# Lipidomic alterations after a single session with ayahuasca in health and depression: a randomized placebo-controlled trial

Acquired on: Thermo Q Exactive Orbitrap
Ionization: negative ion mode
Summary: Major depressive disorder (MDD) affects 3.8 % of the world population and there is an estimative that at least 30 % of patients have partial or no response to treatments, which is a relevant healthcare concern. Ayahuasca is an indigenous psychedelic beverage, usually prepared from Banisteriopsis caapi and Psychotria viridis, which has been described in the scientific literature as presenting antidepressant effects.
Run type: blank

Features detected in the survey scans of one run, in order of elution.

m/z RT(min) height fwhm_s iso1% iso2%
378.0585 9.47 1.7e5 8 - -
155.1077 9.47 1.7e5 32 - -
215.1289 9.47 1.6e5 26 - -
252.9786 9.47 1.4e5 6 - -
361.1863 9.47 1.4e5 8 - -
568.3530 9.47 1.4e5 12 - -
403.2336 9.47 1.4e5 12 - -
141.0921 9.47 1.3e5 5 - -
298.2467 9.47 1.2e5 4 - -
479.3742 9.48 2.5e5 9 - -
360.0168 9.48 2.2e5 52 - -
597.2177 9.48 1.5e5 7 - -
389.1818 9.49 1.8e5 16 - -
375.1663 9.49 1.6e5 10 - -
285.2708 9.49 1.4e5 16 - -
870.6231 9.51 3.2e5 29 - -
840.5756 9.51 1.9e5 4 - -
893.6106 9.51 1.9e5 30 - -
227.1290 9.51 1.9e5 11 - -
532.9816 9.51 1.8e5 25 - -
359.2077 9.51 1.6e5 9 - -
375.2026 9.51 1.6e5 41 - -
229.1443 9.51 1.4e5 9 - -
526.3308 9.51 1.4e5 16 - -
593.3167 9.51 1.3e5 11 - -
364.9855 9.51 1.2e5 18 - -
503.2861 9.51 1.2e5 9 - -
598.3505 9.51 1.1e5 7 - -
687.3090 9.52 2.5e5 19 - -
778.5878 9.52 2.0e5 37 - -
248.0800 9.52 1.8e5 24 - -
200.9452 9.52 1.7e5 19 - -
508.4807 9.52 1.6e5 8 - -
219.9991 9.52 1.6e5 24 - -
141.0616 9.52 1.5e5 26 - -
201.0305 9.52 1.5e5 6 - -
509.3159 9.52 1.4e5 13 - -
492.2467 9.52 1.3e5 10 - -
642.2634 9.52 1.3e5 7 - -
216.0045 9.52 1.3e5 7 - -
545.0148 9.52 1.2e5 8 - -
169.0169 9.52 1.1e5 8 - -
213.0155 9.53 1.6e5 24 - -
461.2400 9.53 1.3e5 22 - -
711.3041 9.53 1.2e5 10 - -
403.2700 9.54 1.1e5 10 - -
748.3320 9.54 1.1e5 8 - -
521.2781 9.55 1.5e5 14 - -
336.9097 9.55 1.3e5 7 - -
178.0953 9.55 1.2e5 9 - -
457.9987 9.56 2.1e5 29 - -
199.1339 9.56 1.8e5 16 - -
234.9757 9.56 1.2e5 27 - -
116.9209 9.56 1.2e5 7 - -
301.1294 9.58 1.4e5 9 - -
183.0045 9.58 1.3e5 9 - -
225.1132 9.58 1.3e5 4 - -
363.0425 9.59 1.4e5 19 - -
217.1081 9.60 1.8e5 11 - -
122.0328 9.60 1.6e5 7 - -
428.9153 9.60 1.4e5 28 - -
140.9723 9.60 1.4e5 27 - -
173.0455 9.60 1.1e5 8 - -
433.2083 9.61 1.2e5 6 - -
442.9797 9.62 1.7e5 26 - -
134.8652 9.62 1.6e5 13 - -
126.9872 9.62 1.4e5 5 - -
363.2022 9.62 1.2e5 9 - -
159.1026 9.62 1.0e5 7 - -
407.2665 9.62 1.0e5 4 - -
743.2942 9.64 1.3e5 12 - -
287.9116 9.64 1.3e5 8 - -
215.1652 9.64 1.1e5 9 - -
333.1556 9.64 1.0e5 17 - -
137.0275 9.65 4.5e5 15 - -
217.0137 9.65 3.9e5 9 - -
141.0225 9.65 2.5e5 25 - -
343.1761 9.65 1.7e5 21 - -
431.0298 9.65 1.3e5 27 - -
127.0400 9.65 1.3e5 11 - -
298.2467 9.65 1.1e5 8 - -
345.2287 9.65 9.7e4 6 - -
141.0124 9.66 2.0e5 8 - -
341.1964 9.66 1.7e5 14 - -
285.2709 9.66 1.5e5 16 - -
187.1338 9.66 1.5e5 6 - -
868.6070 9.66 1.3e5 7 - -
659.5492 9.66 1.3e5 6 - -
621.0017 9.66 1.2e5 9 - -
147.9629 9.66 1.2e5 9 - -
216.9944 9.67 4.2e5 57 - -
361.0122 9.67 1.8e5 9 - -
216.9874 9.67 1.5e5 5 - -
289.1294 9.67 1.4e5 26 - -
245.9968 9.67 1.3e5 17 - -
294.1791 9.67 1.3e5 6 - -
666.3190 9.67 1.2e5 7 - -
112.0016 9.67 1.2e5 17 - -
267.2330 9.67 1.2e5 6 - -
145.0869 9.67 9.6e4 6 - -
